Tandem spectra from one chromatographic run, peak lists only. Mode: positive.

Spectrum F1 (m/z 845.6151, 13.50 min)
{279.0862, 180},{561.3418, 66},{673.4664, 62},{785.5881, 102},{786.5947, 82},{842.6464, 96},{843.6157, 74},{843.6409, 65},{843.6519, 105},{845.6101, 999}

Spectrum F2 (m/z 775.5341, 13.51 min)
{221.0824, 145},{222.0805, 73},{249.0750, 197},{265.0706, 74},{267.0852, 154},{551.2694, 79},{607.3566, 84},{663.4126, 72},{772.6021, 134},{775.5290, 999}

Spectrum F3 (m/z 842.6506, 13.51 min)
{279.0884, 440},{297.0921, 286},{673.4616, 365},{730.5278, 237},{733.4862, 374},{734.4910, 320},{785.5940, 348},{786.5931, 228},{840.6065, 243},{842.6460, 999}

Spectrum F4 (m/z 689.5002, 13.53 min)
{440.3204, 102},{467.2556, 88},{577.3745, 348},{578.3739, 121},{686.4500, 104},{686.6131, 162},{686.6676, 94},{687.5220, 366},{687.6198, 148},{689.4951, 999}

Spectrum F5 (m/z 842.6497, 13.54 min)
{207.1015, 321},{279.0864, 978},{297.0984, 887},{561.3361, 313},{673.4632, 543},{733.4849, 516},{734.4866, 282},{785.5867, 508},{840.6274, 292},{842.6483, 999}

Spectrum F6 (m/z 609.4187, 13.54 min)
{354.2506, 153},{358.2210, 84},{369.1932, 134},{371.2932, 76},{381.3121, 70},{479.2520, 45},{607.3316, 135},{607.5311, 67},{607.6600, 74},{609.4172, 999}

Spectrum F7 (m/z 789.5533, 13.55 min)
{279.0832, 84},{548.3885, 107},{565.2988, 83},{617.4060, 75},{674.4666, 65},{677.4254, 230},{678.4433, 79},{786.5797, 239},{787.5862, 284},{789.5490, 999}

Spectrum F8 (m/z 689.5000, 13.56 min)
{465.2450, 141},{575.4212, 52},{577.3707, 346},{578.3756, 67},{685.5263, 71},{686.5112, 68},{686.6343, 52},{687.5237, 108},{687.6331, 84},{689.4993, 999}

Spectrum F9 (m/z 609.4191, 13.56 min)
{281.0580, 50},{354.2607, 58},{358.2227, 73},{369.2220, 70},{370.2184, 46},{396.3829, 52},{433.7928, 53},{606.2736, 52},{606.4365, 71},{609.4161, 999}

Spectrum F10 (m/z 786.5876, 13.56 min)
{279.0843, 223},{505.2828, 135},{674.4623, 153},{675.4658, 180},{677.4210, 391},{678.4291, 183},{783.5215, 111},{783.6987, 125},{784.5672, 233},{786.5848, 999}

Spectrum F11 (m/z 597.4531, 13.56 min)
{165.0923, 77},{249.1503, 72},{321.1664, 999},{322.1704, 267},{322.2129, 66},{323.1768, 70},{594.4786, 80},{595.3792, 107},{595.5009, 109},{597.4509, 325}

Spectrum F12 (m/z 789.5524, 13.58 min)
{207.1022, 46},{235.0976, 66},{279.0869, 90},{280.0905, 48},{677.4220, 123},{678.4301, 59},{729.5283, 93},{786.5849, 150},{787.5891, 118},{789.5499, 999}

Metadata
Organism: Cyanobacteria
MS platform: maXis
Preparation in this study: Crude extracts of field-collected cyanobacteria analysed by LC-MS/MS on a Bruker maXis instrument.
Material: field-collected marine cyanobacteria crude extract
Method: maXis LC-MS/MS
Project: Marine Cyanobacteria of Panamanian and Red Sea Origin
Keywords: cyanobacteria
MassIVE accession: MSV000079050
